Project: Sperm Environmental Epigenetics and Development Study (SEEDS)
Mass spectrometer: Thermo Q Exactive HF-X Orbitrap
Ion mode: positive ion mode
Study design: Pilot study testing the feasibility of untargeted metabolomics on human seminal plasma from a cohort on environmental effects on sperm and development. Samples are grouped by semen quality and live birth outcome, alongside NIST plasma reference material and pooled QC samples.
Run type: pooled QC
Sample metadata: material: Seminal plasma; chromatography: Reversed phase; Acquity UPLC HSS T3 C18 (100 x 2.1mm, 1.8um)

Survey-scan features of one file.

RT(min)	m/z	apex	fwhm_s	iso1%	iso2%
6.80	715.5605	3.1e6	6	30	-
6.80	776.8934	2.6e6	8	-	-
6.80	621.5145	2.4e6	8	-	-
6.80	716.3621	2.4e6	8	-	-
6.80	621.7152	1.8e6	8	-	-
6.80	621.3126	1.7e6	11	-	-
6.80	894.7002	1.4e6	10	-	-
6.80	894.4498	1.4e6	11	65	-
6.80	490.2915	1.1e6	11	-	-
6.83	776.7899	2.1e7	6	-	-
6.83	776.5896	1.9e7	8	11	-
6.83	647.4928	1.8e7	5	-	-
6.83	776.9905	1.8e7	6	-	-
6.83	647.3257	1.6e7	8	82	-
6.83	555.1377	1.0e7	5	-	-
6.83	777.1911	9.6e6	6	-	-
6.83	776.3896	9.2e6	6	50	-
6.83	554.9943	8.3e6	5	-	-
6.83	555.2809	7.8e6	5	-	-
6.83	647.8270	7.7e6	5	-	-
6.83	647.1586	6.7e6	5	20	-
6.83	506.2865	5.1e6	5	-	-
6.83	555.4242	4.6e6	5	-	-
6.83	555.5675	3.4e6	5	-	-
6.83	554.8512	3.4e6	6	-	-
6.83	485.8713	2.3e6	5	-	-
6.83	485.7461	2.1e6	6	-	-
6.83	486.1221	1.1e6	5	-	-
6.85	486.7803	4.9e6	9	-	-
6.85	479.3117	2.9e6	8	-	-
6.85	487.0308	2.8e6	8	-	-
6.88	688.0837	3.7e6	6	-	-
6.88	688.3341	2.9e6	6	-	-
6.88	279.1590	1.2e6	8	-	-
6.93	163.9766	2.0e7	25	-	-
6.93	134.9965	9.7e6	31	-	-
6.93	215.1254	6.0e6	6	-	-
6.93	547.7826	2.5e6	5	-	-
6.93	284.1854	1.2e6	6	-	-
6.96	394.2586	2.7e7	6	-	-
6.96	690.8599	2.4e7	5	-	-
6.99	358.1969	2.0e6	8	-	-
6.99	758.8685	1.3e6	11	-	-
7.01	486.0255	4.5e6	5	-	-
7.01	486.2762	4.5e6	5	-	-
7.01	300.2167	3.8e6	5	-	-
7.01	605.3064	1.8e6	11	-	-
7.01	759.1204	1.4e6	24	90	-
7.04	637.3196	1.9e7	5	-	-
7.04	500.7805	3.3e6	14	53	-
7.04	272.1853	3.2e6	6	-	-
7.04	854.9193	3.1e6	8	-	-
7.04	500.5296	2.9e6	14	68	-
7.04	740.3742	9.5e5	13	137	-
7.07	733.3717	2.2e7	8	-	-
7.07	848.4215	1.9e7	5	-	-
7.07	759.3713	1.7e6	11	-	-
7.07	740.6255	1.3e6	9	55	-
7.07	677.5833	1.2e6	11	69	-
7.09	718.3658	2.3e6	5	-	-
7.12	486.5287	7.8e6	6	47	-
7.12	486.7798	6.5e6	11	-	-
7.12	486.2765	6.4e6	8	-	-
7.12	486.0255	6.1e6	6	-	-
7.12	563.3078	5.0e6	5	32	-
7.12	193.0836	4.9e6	9	-	-
7.12	854.4210	4.4e6	8	-	-
7.12	254.1623	3.2e6	5	-	-
7.12	648.0330	1.1e6	9	99	-
7.12	181.0288	1.1e6	283	-	-
7.14	173.0288	2.3e7	20	-	-
7.14	166.9849	1.1e7	17	3	-
7.14	577.7670	7.0e6	6	-	-
7.14	577.5161	4.8e6	4	97	-
7.14	703.6936	2.4e6	6	-	-
7.14	777.3899	2.2e6	6	-	-
7.14	174.0288	1.9e6	226	-	-
7.17	139.0730	2.1e7	14	-	-
7.17	196.0029	1.5e7	25	4	-
7.17	677.3322	1.3e6	20	51	-
7.17	665.0272	9.8e5	11	-	-
7.19	373.2444	2.6e7	6	-	-
7.19	570.2961	2.1e7	5	-	-
7.19	604.8038	2.7e6	8	-	-
7.22	633.0438	2.8e7	5	-	-
7.22	885.0578	2.5e7	5	-	-
7.22	886.0597	2.3e7	5	-	-
7.22	632.4713	1.7e7	5	-	-
7.22	633.1871	1.7e7	5	-	-
7.22	749.5589	1.2e7	6	-	-
7.22	553.7889	9.1e6	5	-	-
7.22	633.3302	7.0e6	5	-	-
7.22	749.8929	6.8e6	6	-	-
7.22	899.2700	6.4e6	6	-	-
7.22	899.4704	6.0e6	6	-	-
7.22	501.2838	1.8e6	12	-	-
7.22	255.1701	1.6e6	9	29	-
7.22	554.2890	1.6e6	8	-	-
7.24	749.3917	7.5e6	6	122	-
7.24	394.2587	3.4e6	11	25	-
7.24	436.2694	1.4e6	11	-	-
7.24	671.6209	1.1e6	14	-	-
7.24	644.4801	1.0e6	5	-	-
7.24	644.3373	9.5e5	10	-	-
7.27	894.2634	2.8e7	6	-	-
7.27	894.4639	2.5e7	6	-	-
7.27	745.7211	2.4e7	6	-	-
7.27	894.0631	2.4e7	6	15	-
7.27	639.0471	1.7e7	6	-	-
7.27	639.1902	1.7e7	6	-	-
7.27	894.6647	1.6e7	6	-	-
7.27	638.9038	1.6e7	6	-	-
7.27	745.0532	1.5e7	6	41	-
7.27	639.3332	1.2e7	6	-	-
7.27	794.2039	1.1e7	5	-	-
7.27	794.0033	1.1e7	5	-	-
7.27	893.8627	1.0e7	5	-	-
7.27	894.8651	9.4e6	6	-	-
7.27	794.4044	8.1e6	5	-	-
7.27	559.2918	6.8e6	6	-	-
7.27	638.7606	6.6e6	6	-	-
7.27	559.4173	6.3e6	6	-	-
7.27	559.1668	5.8e6	6	-	-
7.27	639.4768	5.3e6	6	-	-
7.27	794.6049	4.8e6	5	-	-
7.27	211.1441	3.4e6	9	-	-
7.27	639.6200	2.4e6	6	-	-
7.27	849.4175	1.7e6	6	-	-
7.27	808.0156	1.2e6	6	-	-
7.27	751.3926	1.2e6	10	97	-
7.27	751.5596	1.2e6	8	-	-
7.30	479.3116	6.2e6	6	26	-
7.30	953.9792	4.1e6	8	109	-
7.30	803.0090	3.4e6	5	-	-
7.30	953.8117	3.2e6	6	154	-
7.30	486.7809	3.0e6	6	-	-
7.30	486.5299	3.0e6	6	-	-
7.30	817.9829	1.8e6	6	-	-
7.30	818.2697	1.5e6	5	-	-
7.30	817.8401	1.5e6	8	-	-
7.30	818.1261	1.2e6	6	-	-
7.30	715.9862	1.2e6	5	-	-
7.30	636.3212	1.1e6	6	-	-
7.32	166.9849	1.0e7	11	-	-
7.32	239.0889	8.4e6	6	-	-
7.32	808.4157	3.7e6	6	-	-
7.32	616.5258	3.3e6	6	-	-
7.32	802.8085	3.1e6	6	-	-
7.32	616.3250	2.8e6	6	-	-
7.32	803.2095	2.8e6	6	-	-
7.32	878.1006	2.6e6	5	-	-
7.32	877.9337	2.0e6	5	-	-
7.32	657.1164	2.0e6	8	47	-
7.32	657.3684	1.9e6	13	-	-
7.32	609.8326	1.7e6	14	-	-
7.32	616.1245	1.7e6	6	-	-
7.32	616.7264	1.5e6	6	-	-
7.32	636.5437	1.4e6	10	-	-
7.32	217.1063	1.3e6	6	-	-
7.32	737.6169	1.3e6	11	-	-
7.32	513.9395	1.3e6	6	-	-
7.32	590.2946	1.1e6	10	-	-
7.32	671.8727	9.4e5	19	-	-
7.35	481.3274	3.4e6	16	26	-
7.38	408.2380	7.3e6	5	-	-
7.38	226.1413	1.0e6	8	-	-
7.40	173.0289	2.3e7	29	-	-
7.40	139.0730	2.1e7	10	-	-
7.40	196.0029	1.5e7	8	-	-
7.40	594.7050	2.8e6	5	-	-
7.40	392.1815	2.3e6	16	-	-
7.40	742.8793	1.5e6	8	-	-
7.40	737.3667	1.4e6	8	-	-
7.40	737.1159	9.9e5	8	-	-
7.43	497.3223	5.6e6	6	-	-
7.43	714.6189	2.3e6	5	-	-
7.43	800.7345	2.3e6	6	-	-
7.43	801.0689	1.5e6	6	-	-
7.46	624.9226	3.3e6	13	-	-
7.46	780.9018	2.7e6	8	-	-
7.46	780.6504	2.6e6	9	72	-
7.46	625.1238	2.6e6	19	-	-
7.46	565.3236	1.9e6	5	-	-
7.46	781.4047	1.2e6	11	-	-
7.48	546.2598	1.5e7	6	54	-
7.48	624.7215	3.5e6	13	14	-
7.48	886.0565	2.8e6	10	-	-
7.48	624.5211	2.6e6	9	-	-
7.48	738.5479	2.1e6	13	-	-
7.48	632.7553	1.6e6	9	-	-
7.48	780.3998	1.4e6	9	-	-
7.48	886.2569	1.3e6	13	-	-
7.48	520.7692	9.3e5	6	64	-
7.51	410.2535	9.1e6	5	-	-
7.51	241.0681	6.0e6	5	-	-
7.51	637.0647	3.1e6	5	-	-
7.51	636.8140	2.5e6	5	96	-
7.54	409.2195	5.8e6	5	-	-
7.54	274.2010	1.4e6	5	-	-
7.56	625.3243	2.2e6	19	-	-
7.56	617.3143	2.1e6	5	-	-
7.56	225.1097	1.5e6	10	-	-
7.56	625.5254	1.1e6	14	-	-
7.59	833.7475	4.6e6	5	-	-
7.59	833.9146	4.5e6	6	-	-
7.59	834.0817	2.9e6	6	-	-
7.59	752.7181	2.7e6	6	-	-
7.59	903.2620	2.4e6	11	-	-
7.59	903.0616	2.3e6	11	-	-
7.59	752.5510	1.9e6	10	90	-
7.59	902.8610	1.8e6	13	-	-
7.59	903.4626	1.5e6	14	-	-
7.59	753.0529	1.1e6	6	-	-
7.62	741.1803	2.6e7	5	-	-
7.62	740.9799	2.6e7	6	-	-
7.62	741.3809	2.0e7	5	-	-
7.62	740.7792	1.3e7	5	39	-
7.62	741.5813	1.2e7	5	-	-
7.62	926.2242	7.8e6	5	-	-
7.62	925.9737	7.5e6	5	64	-
7.62	606.3080	5.8e6	6	-	-
7.62	394.2588	5.5e6	8	22	-
7.62	606.0573	4.3e6	6	99	-
7.62	754.9919	2.9e6	5	-	-
7.62	754.7913	2.8e6	6	-	-
7.62	755.1926	2.5e6	5	-	-
7.62	624.5211	1.6e6	8	-	-
7.62	807.7412	1.1e6	13	128	-
7.62	755.3930	9.9e5	6	-	-
7.64	624.7217	2.1e6	8	-	-
7.67	508.3021	2.5e7	5	28	-
7.67	749.9854	9.3e6	6	-	-
7.67	749.7849	8.5e6	6	-	-
7.67	134.9965	8.1e6	11	-	-
7.67	750.1861	5.6e6	6	-	-
7.67	749.5842	4.1e6	6	43	-
7.67	197.1285	2.8e6	10	-	-
7.67	577.7964	2.7e6	8	-	-
7.67	937.2314	1.8e6	6	-	-
7.67	714.8650	1.8e6	6	-	-
7.70	396.2743	5.6e6	8	24	-
7.70	197.0785	4.7e6	6	-	-
7.72	612.9117	2.1e7	5	-	-
7.72	899.4595	3.5e6	6	-	-
7.72	899.2592	2.7e6	6	-	-
7.72	749.7180	2.7e6	6	73	-
7.72	899.6600	2.7e6	6	-	-
7.72	749.8847	1.8e6	10	-	-
7.72	899.8613	1.7e6	8	-	-
7.72	553.9436	1.6e6	6	102	-
7.72	750.2184	9.6e5	6	-	-
7.75	776.8954	5.6e6	5	59	-
7.75	777.1463	4.9e6	10	-	-
7.75	647.8118	2.5e6	5	-	-
7.75	777.6469	1.5e6	11	-	-
7.75	521.1045	1.1e6	10	-	-
7.78	665.5502	1.6e7	5	-	-
7.78	665.7507	1.4e7	5	-	-
7.78	665.9514	1.0e7	5	-	-
7.78	527.3442	4.8e6	5	-	-
7.78	499.3378	3.4e6	10	-	-
7.80	274.2011	7.4e6	10	-	-
7.83	173.0288	2.3e7	19	-	-
7.83	163.9767	2.1e7	33	-	-
7.83	196.0029	1.7e7	35	-	-
7.86	612.7112	2.0e7	13	-	-
7.86	765.6375	2.0e7	8	58	-
7.86	765.3868	1.2e7	8	147	-
7.86	612.5106	1.1e7	8	-	-
7.86	613.1122	1.1e7	8	-	-
7.86	895.2415	1.8e6	5	-	-
7.86	420.2743	1.7e6	11	-	-
7.86	181.0836	1.6e6	11	-	-
7.86	213.1097	1.4e6	10	-	-
7.86	553.9438	1.4e6	6	91	-
7.88	717.6230	1.2e7	5	-	-
7.88	657.5838	9.0e6	5	-	-
7.88	411.2353	5.9e6	10	-	-
7.88	657.8344	5.2e6	5	-	-
7.91	163.9767	2.0e7	6	-	-
7.91	362.1685	8.2e6	6	17	-
7.91	340.1865	7.1e6	6	-	-
7.91	116.0707	3.2e6	10	-	-
7.91	611.6483	1.1e6	8	101	-
7.94	699.8921	2.4e6	10	-	-
7.94	700.1438	2.1e6	13	-	-
7.94	699.6410	1.4e6	11	-	-
7.96	634.5788	9.9e6	10	-	-
7.96	634.3281	6.2e6	8	114	-
7.96	635.0799	3.7e6	5	-	-
7.96	846.1038	2.1e6	8	-	-
7.96	386.6953	1.9e6	5	-	-
7.96	438.2486	1.8e6	6	-	-
7.96	225.0433	1.1e6	6	-	-
7.99	166.9849	1.3e7	40	-	-
7.99	317.1358	1.0e6	6	-	-
8.02	139.0730	2.6e7	19	-	-
8.02	118.1227	1.8e7	71	-	-
8.02	332.2430	2.8e6	10	-	-
8.02	227.1253	2.4e6	5	-	-
8.02	109.1013	1.5e6	6	-	-
8.02	169.0836	1.1e6	6	-	-
8.02	599.0459	1.1e6	6	-	-
8.02	497.9551	9.5e5	10	-	-
8.04	617.5184	2.5e7	8	3	-
8.04	163.9767	2.2e7	11	-	-
8.04	617.9194	1.5e7	8	-	-
8.04	132.9583	1.3e7	46	-	-
8.04	151.0053	1.0e7	118	-	-
8.04	618.1198	7.0e6	8	-	-
8.04	700.6463	1.6e6	6	-	-
8.04	700.3951	1.5e6	11	-	-
8.07	617.7189	2.3e7	8	-	-
8.07	771.3959	1.7e7	8	152	-
8.07	617.3180	1.6e7	8	18	-
8.07	716.8667	3.4e6	5	35	-
8.07	245.1572	2.3e6	8	25	-
8.07	625.1077	1.5e6	6	-	-
8.07	777.1420	1.2e6	6	49	-
8.07	625.3080	9.9e5	13	-	-
8.07	625.5088	9.6e5	11	-	-
8.07	85.7364	9.6e5	11	-	-
8.07	781.1339	9.6e5	11	-	-
8.07	624.9070	9.4e5	8	-	-
8.10	363.1776	1.1e7	6	-	-
8.10	323.1852	4.4e6	5	-	-
8.10	305.1746	3.2e6	5	-	-
8.10	410.2536	1.6e6	10	-	-
8.10	403.2445	1.1e6	6	-	-
8.12	407.2040	2.5e7	6	-	-
8.12	367.2114	8.4e6	6	-	-
8.12	331.1902	4.6e6	8	-	-
8.15	634.3306	1.6e7	6	66	-
8.15	634.5803	1.6e7	6	38	-
8.15	207.0992	7.7e6	6	-	-
8.15	845.4387	4.2e6	6	106	-
8.15	163.0753	2.8e6	6	-	-
8.15	167.1067	2.0e6	6	-	-
8.15	185.1173	1.4e6	6	-	-
8.15	440.2644	1.4e6	5	-	-
8.15	525.2884	1.3e6	6	-	-
8.17	638.0834	3.4e6	5	-	-
8.17	638.3329	2.4e6	9	-	-
8.17	482.2771	1.4e6	5	-	-
8.17	638.5834	1.0e6	8	-	-
8.20	516.2959	1.2e7	5	-	-
8.20	172.0326	2.5e6	240	-	-
8.20	665.5769	1.3e6	9	-	-
8.23	408.2346	1.9e7	5	-	-
8.23	514.2802	9.4e6	5	29	-
8.23	717.1173	5.0e6	8	48	-
8.23	717.3679	4.3e6	8	-	-
8.23	716.8666	2.9e6	6	-	-
8.25	461.3009	3.1e6	5	-	-
8.28	132.9583	1.3e7	22	-	-
8.28	497.2858	3.8e6	5	-	-
8.31	173.0289	2.4e7	19	-	-
8.31	163.9766	2.3e7	11	-	-
8.31	196.0029	1.8e7	19	-	-
8.31	166.9849	1.6e7	19	-	-
8.31	222.5757	2.3e6	11	26	-
8.31	783.1432	1.8e6	9	-	-
8.31	237.1096	1.3e6	6	-	-
8.31	796.5853	1.2e6	16	-	-
8.33	374.1708	2.2e7	11	20	2
8.33	396.1528	1.6e7	11	21	2
8.33	286.2011	1.2e7	8	-	-
8.33	319.1514	1.2e7	6	16	-
8.33	279.1589	9.1e6	6	-	-
8.33	116.0707	5.3e6	14	5	-
8.33	261.1484	4.7e6	6	-	-
8.33	498.2708	3.1e6	6	-	-
8.33	634.8252	2.6e6	13	-	-
8.33	635.0760	1.6e6	11	-	-
8.33	796.4172	9.3e5	27	104	-
8.36	289.1796	1.2e7	5	-	-
8.36	325.2007	8.7e6	5	-	-
8.36	787.7358	8.3e6	8	-	-
8.36	307.1902	6.4e6	5	-	-
8.36	409.2195	4.8e6	6	-	-
8.36	333.2058	1.4e6	8	-	-
8.36	665.3247	1.3e6	6	-	-
8.36	665.0737	1.3e6	9	-	-
8.36	91.0543	1.2e6	9	-	-
8.36	452.2643	1.2e6	8	-	-
8.36	369.2270	9.8e5	13	-	-
8.41	173.0288	2.4e7	9	-	-
8.41	163.9766	2.3e7	11	-	-
8.41	185.1149	5.9e6	8	-	-
8.41	181.0835	2.3e6	6	-	-
8.41	223.1304	9.8e5	16	-	-
8.44	420.2741	5.1e6	5	-	-
8.44	103.0754	3.9e6	234	-	-
8.44	482.5300	1.7e6	20	-	-
8.46	964.8077	1.3e7	5	-	-
8.46	965.1418	1.1e7	5	-	-
8.46	80.4266	7.7e6	5	-	-
8.46	80.4544	6.4e6	5	-	-
8.46	729.3521	6.4e6	5	-	-
8.46	589.8698	5.2e6	5	-	-
